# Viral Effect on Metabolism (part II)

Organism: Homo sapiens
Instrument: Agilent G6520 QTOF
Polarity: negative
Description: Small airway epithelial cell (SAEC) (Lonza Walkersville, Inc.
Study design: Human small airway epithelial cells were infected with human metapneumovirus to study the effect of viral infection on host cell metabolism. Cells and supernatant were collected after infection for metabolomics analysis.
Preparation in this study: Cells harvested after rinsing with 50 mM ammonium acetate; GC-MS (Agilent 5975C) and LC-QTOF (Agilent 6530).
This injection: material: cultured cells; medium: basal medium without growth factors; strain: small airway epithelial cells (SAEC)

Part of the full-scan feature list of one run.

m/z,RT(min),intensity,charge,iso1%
368.999,19.27,4.3e3,1,14
216.051,19.27,4.1e3,-,-
360.970,19.33,8.7e3,-,-
338.988,19.35,4.7e4,1,9
376.943,19.37,5.4e3,-,-
442.016,19.50,7.8e3,1,16
408.281,19.57,4.6e3,-,-
481.975,19.75,2.1e4,-,-
503.953,19.75,5.3e3,-,-
482.961,19.87,2.3e4,1,14
504.938,19.88,6.4e3,-,-
402.993,19.88,3.7e3,1,16
744.083,19.92,4.4e3,1,28
507.992,19.97,6.1e3,-,-
516.973,20.02,4.8e3,2,52
527.963,20.03,4.5e4,1,22
505.987,20.05,1.6e5,-,-
549.945,20.07,6.7e3,1,23
587.973,20.07,5.9e3,1,31
529.959,20.08,5.7e3,1,16
263.475,20.08,4.7e3,-,-
134.047,20.08,4.2e3,-,-
346.055,20.08,3.8e3,1,16
426.021,20.10,1.5e4,1,18
565.926,20.10,6.3e3,-,-
506.989,20.12,2.1e4,-,-
543.942,20.12,1.4e4,-,-
338.989,20.15,4.9e3,-,-
522.984,21.10,5.2e3,1,30
442.016,21.13,4.9e3,1,14
521.982,21.15,3.8e4,-,-
543.958,21.15,1.1e4,1,20
116.962,22.10,4.7e3,-,-
264.952,22.27,6.4e3,-,-
982.995,22.55,2.7e4,1,20
1033.987,22.55,1.1e4,1,21
1040.038,22.55,8.4e3,1,31
955.970,22.55,7.2e3,1,5
1176.235,22.55,6.0e3,1,38
996.011,22.55,5.4e3,1,21
210.919,23.13,4.1e3,-,-
247.054,23.67,3.8e3,-,-
258.921,23.93,1.0e4,-,-
335.901,23.97,4.7e3,-,-
336.898,24.12,1.5e4,-,-
208.935,24.25,3.8e3,-,-
337.898,24.53,4.3e3,-,-
210.920,24.68,4.5e3,-,-
247.055,24.82,4.1e3,-,-
474.841,25.00,4.4e3,-,-
396.864,25.12,7.6e3,-,-
194.939,25.15,7.0e3,-,-
247.057,25.35,3.9e3,-,-
292.891,25.40,1.1e4,-,-
232.924,25.85,2.5e4,-,-
310.901,25.97,5.7e3,-,-
286.912,26.10,4.4e3,-,-
234.923,26.20,3.9e3,-,-
233.924,26.23,4.2e3,-,-
247.055,26.38,4.8e3,-,-
156.947,26.50,5.4e3,-,-
136.937,26.57,1.7e4,-,-
173.958,26.57,1.1e4,-,-
154.947,26.58,6.2e4,-,-
155.947,26.58,7.0e3,-,-
172.958,26.61,9.5e4,-,-
174.956,26.61,8.4e3,-,-
186.975,26.70,4.0e3,-,-
390.254,26.76,8.3e3,-,-
459.310,26.78,5.6e3,1,38
315.254,26.78,4.7e3,-,-
275.221,26.80,2.3e4,-,-
230.988,26.80,5.1e3,-,-
607.384,26.81,5.7e3,-,-
609.352,26.81,4.7e3,1,45
433.296,26.83,3.9e4,1,29
416.269,26.83,6.6e3,1,37
476.335,26.83,6.0e3,-,-
271.031,26.83,5.2e3,-,-
591.335,26.83,4.3e3,-,-
174.060,26.83,4.1e3,-,-
280.983,26.85,8.2e3,-,-
447.275,26.85,5.7e3,-,-
318.262,26.85,3.8e3,-,-
407.280,26.86,2.6e4,1,27
581.369,26.86,1.2e4,-,-
235.182,26.86,7.5e3,-,-
276.223,26.86,4.4e3,-,-
599.378,26.86,3.9e3,1,43
435.286,26.88,6.0e3,-,-
330.985,26.90,7.7e3,-,-
449.290,26.90,6.5e3,-,-
394.976,26.90,5.1e3,-,-
473.283,26.90,4.2e3,-,-
285.047,26.91,1.0e4,-,-
380.976,26.93,5.0e3,-,-
461.295,26.93,4.9e3,1,43
582.370,26.95,4.6e3,-,-
444.973,26.95,4.4e3,-,-
265.149,27.00,3.6e4,1,14
255.233,27.01,3.1e4,1,18
281.249,27.01,8.4e3,1,23
227.202,27.03,5.6e3,1,18
293.180,27.05,1.5e4,1,18
248.974,27.08,7.9e4,-,-
253.021,27.11,9.9e3,1,22
321.210,27.11,4.0e3,-,-
196.995,27.13,3.9e3,-,-
175.044,27.23,1.9e5,1,12
982.993,27.43,7.5e4,1,21
966.997,27.43,5.1e4,1,19
966.000,27.43,2.4e4,-,-
1033.987,27.43,2.4e4,1,20
283.264,27.43,2.0e4,1,23
1040.037,27.43,1.6e4,1,27
1176.235,27.43,1.4e4,1,36
955.972,27.43,1.3e4,1,21
996.011,27.43,1.2e4,1,24
940.002,27.43,3.8e3,-,-
249.024,27.56,5.5e3,-,-
253.071,27.61,4.6e3,-,-
249.026,28.08,6.0e3,-,-
177.043,28.61,9.0e3,-,-
249.027,28.61,5.9e3,-,-
325.019,28.80,5.2e3,-,-
193.054,29.03,7.9e3,-,-
207.070,29.18,8.1e4,-,-
208.072,29.23,1.2e4,-,-
209.069,29.33,4.7e3,-,-
249.024,29.50,6.2e3,-,-
249.027,29.63,7.1e3,-,-
59.015,29.80,4.8e3,-,-
233.046,30.26,9.2e3,-,-
285.099,30.28,1.3e4,-,-
247.048,30.28,1.1e4,1,16
249.027,30.28,7.4e3,-,-
175.054,30.38,1.8e5,-,-
285.114,30.40,1.4e4,-,-
119.025,30.40,1.0e4,-,-
233.059,30.40,9.1e3,-,-
253.086,30.40,4.4e3,-,-
247.062,30.41,1.1e4,1,13
283.278,30.41,5.5e3,-,-
176.056,30.43,2.1e4,-,-
177.053,30.43,9.1e3,-,-
253.034,30.43,5.6e3,-,-
982.991,30.48,6.9e4,1,19
1033.988,30.48,2.9e4,1,23
996.011,30.48,1.6e4,1,25
1040.038,30.48,1.4e4,1,28
955.971,30.48,1.3e4,1,20
1176.233,30.48,1.1e4,-,-
940.000,30.48,8.8e3,-,-
253.217,30.48,6.5e3,-,-
330.984,30.48,3.8e3,-,-
249.027,33.40,7.5e3,1,13
249.025,33.96,7.0e3,-,-
230.991,34.21,3.7e3,-,-
